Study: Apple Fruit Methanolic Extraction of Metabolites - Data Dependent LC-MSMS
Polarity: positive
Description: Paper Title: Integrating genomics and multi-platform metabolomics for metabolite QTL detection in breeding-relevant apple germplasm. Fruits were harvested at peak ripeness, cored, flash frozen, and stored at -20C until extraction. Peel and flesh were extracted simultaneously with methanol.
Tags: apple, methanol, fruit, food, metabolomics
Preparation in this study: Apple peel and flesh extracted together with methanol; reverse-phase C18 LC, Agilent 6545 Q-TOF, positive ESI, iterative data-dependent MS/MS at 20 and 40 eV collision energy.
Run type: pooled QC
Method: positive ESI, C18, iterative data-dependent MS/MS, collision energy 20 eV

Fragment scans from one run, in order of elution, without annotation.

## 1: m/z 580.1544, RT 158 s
123.044[26.4]
127.039[100.0]
128.043[39.9]
139.039[53.4]
163.039[58.9]
164.042[19.6]
165.054[11.3]
248.064[12.6]
259.061[11.5]
271.059[19.7]
272.064[25.0]
275.056[22.1]
284.066[9.5]
287.055[33.5]
288.059[27.9]
289.070[20.1]
290.075[23.2]
291.085[45.9]
292.089[31.2]
301.071[17.7]
302.074[16.0]
304.088[9.9]
409.093[16.1]
410.096[31.2]
411.096[9.0]
427.104[10.8]
428.106[22.8]
440.107[11.8]

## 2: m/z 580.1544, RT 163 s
123.044[35.3]
127.039[100.0]
128.042[27.7]
139.039[55.0]
140.042[14.1]
163.040[43.1]
164.042[8.3]
165.053[12.1]
247.061[16.1]
248.063[13.3]
271.060[25.5]
272.065[21.4]
275.056[22.3]
276.060[16.8]
284.064[10.9]
287.056[71.7]
288.058[29.8]
289.072[23.4]
291.086[26.2]
292.090[12.2]
301.072[15.1]
302.074[16.8]
409.092[24.5]
410.096[60.1]
411.109[9.0]
419.113[9.8]
427.104[12.8]
428.105[9.1]

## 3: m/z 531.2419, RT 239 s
66.995[2.3]
83.009[2.7]
101.058[2.6]
105.068[4.0]
116.108[2.9]
121.099[3.5]
131.084[3.3]
135.115[3.4]
147.047[0.8]
151.041[0.7]
189.124[4.2]
203.051[1.6]
219.175[2.4]
248.173[1.3]
271.147[1.9]
275.862[2.5]
317.085[2.7]
335.093[7.2]
352.258[1.6]
371.171[2.8]
383.253[2.4]
385.130[1.0]
423.124[1.7]
437.300[1.7]
473.181[3.2]
486.192[2.0]
513.382[2.9]
531.242[100.0]

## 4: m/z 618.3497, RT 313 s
79.053[2.0]
123.080[6.3]
124.085[1.5]
125.097[1.9]
141.091[1.6]
169.087[2.3]
171.101[18.3]
227.129[55.9]
228.133[3.0]
241.141[1.2]
243.124[2.5]
245.137[2.4]
339.173[1.4]
381.227[2.2]
393.190[2.7]
395.210[5.9]
397.223[38.2]
398.226[2.3]
399.237[6.6]
411.200[2.5]
413.113[1.3]
413.218[73.5]
414.222[7.8]
415.233[12.3]
565.299[5.2]
583.312[100.0]
584.316[15.3]
618.354[1.4]

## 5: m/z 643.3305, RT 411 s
95.010[5.7]
138.029[23.6]
139.036[6.5]
198.049[21.5]
207.099[10.0]
211.059[12.8]
211.094[41.0]
223.133[6.7]
245.142[6.4]
254.113[10.1]
266.115[12.9]
267.121[57.9]
283.112[7.0]
295.151[6.0]
326.135[24.7]
339.143[26.5]
351.216[10.5]
353.157[6.1]
395.203[18.8]
409.221[34.8]
410.230[9.3]
411.235[31.0]
439.231[52.3]
453.245[9.2]
455.226[100.0]
456.228[9.2]
481.241[7.2]
527.247[16.0]

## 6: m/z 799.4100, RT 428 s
181.047[10.7]
211.093[7.8]
240.061[6.6]
295.114[9.2]
309.132[5.6]
354.129[10.6]
368.144[8.9]
379.208[16.7]
381.153[6.5]
393.227[11.8]
423.200[50.1]
437.216[8.3]
438.223[9.2]
482.212[16.8]
495.220[18.0]
507.292[12.9]
551.284[5.5]
565.300[17.0]
566.305[14.9]
567.313[19.4]
595.310[62.2]
596.314[9.4]
609.326[7.2]
611.304[100.0]
612.308[12.8]
637.322[11.3]
683.325[15.5]
799.409[76.9]

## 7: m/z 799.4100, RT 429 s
181.044[7.8]
211.093[10.0]
240.059[9.1]
295.111[10.0]
354.129[16.5]
367.135[8.5]
368.142[10.4]
379.211[13.7]
381.153[14.4]
393.225[18.9]
423.199[69.6]
424.202[12.2]
438.224[9.0]
465.248[8.9]
482.214[26.3]
495.220[9.9]
507.295[16.1]
565.297[22.1]
566.308[11.5]
567.315[25.6]
595.309[60.5]
596.315[7.3]
609.320[8.4]
611.305[91.8]
612.307[7.9]
637.319[13.5]
683.328[16.8]
799.409[100.0]

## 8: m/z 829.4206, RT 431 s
184.073[8.6]
211.095[6.2]
309.133[8.0]
351.180[7.7]
379.173[13.2]
381.153[9.8]
393.227[7.8]
410.192[10.3]
421.223[9.5]
437.215[7.3]
453.208[11.8]
465.247[10.5]
493.282[7.5]
512.223[6.5]
521.273[18.0]
523.288[29.0]
551.284[35.1]
552.289[9.2]
553.261[5.3]
567.278[59.9]
568.283[15.5]
593.292[5.4]
595.306[7.0]
625.321[11.4]
641.313[15.1]
713.337[11.2]
755.387[6.6]
829.419[100.0]

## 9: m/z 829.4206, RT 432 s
256.036[6.1]
307.188[7.7]
309.130[12.4]
323.146[12.1]
351.177[8.5]
379.175[9.6]
381.153[11.1]
409.199[10.4]
421.221[7.2]
437.213[5.8]
439.191[6.5]
453.206[16.6]
465.245[14.0]
507.257[5.7]
521.270[20.7]
523.290[21.1]
538.304[7.2]
551.284[33.3]
567.277[61.3]
568.276[11.3]
579.315[5.8]
593.293[10.8]
595.307[7.6]
625.318[14.5]
641.313[10.4]
713.332[10.1]
755.387[5.8]
829.420[100.0]

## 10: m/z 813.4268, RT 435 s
211.095[10.8]
227.128[5.8]
240.059[5.8]
309.131[16.2]
368.146[19.7]
381.151[7.4]
393.226[24.8]
421.219[4.7]
437.215[59.7]
438.220[5.8]
452.238[9.9]
465.246[4.6]
496.229[21.5]
509.237[11.0]
521.308[15.4]
565.297[5.6]
579.313[19.5]
580.322[10.0]
581.330[18.6]
609.326[61.1]
610.329[7.9]
623.341[7.3]
625.321[86.1]
626.323[13.7]
651.335[6.9]
667.333[4.2]
697.339[10.9]
813.426[100.0]

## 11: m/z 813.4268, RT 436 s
211.095[12.9]
227.128[5.4]
240.059[5.9]
309.131[15.6]
324.152[4.2]
368.144[17.2]
381.152[13.1]
393.227[23.7]
437.215[61.0]
438.217[5.6]
452.239[9.0]
465.244[5.9]
496.229[13.4]
509.235[15.8]
521.308[17.3]
565.297[8.3]
579.318[19.2]
580.318[11.8]
581.330[17.8]
609.326[56.4]
610.331[9.6]
623.339[6.7]
625.320[100.0]
626.325[12.6]
651.333[13.2]
667.331[4.6]
697.341[11.9]
813.426[85.3]

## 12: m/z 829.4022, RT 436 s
237.109[3.6]
256.036[5.6]
325.106[9.2]
353.141[3.6]
384.117[19.8]
396.182[4.6]
397.129[6.5]
409.202[13.3]
421.225[3.7]
453.191[32.3]
468.212[12.4]
481.225[6.6]
512.202[17.8]
521.277[5.0]
525.209[13.8]
537.283[12.7]
551.278[6.0]
565.294[3.9]
567.276[13.6]
595.288[6.4]
596.300[6.0]
597.306[5.3]
625.299[22.2]
626.303[4.6]
641.293[23.2]
667.307[3.7]
713.316[11.6]
829.400[100.0]
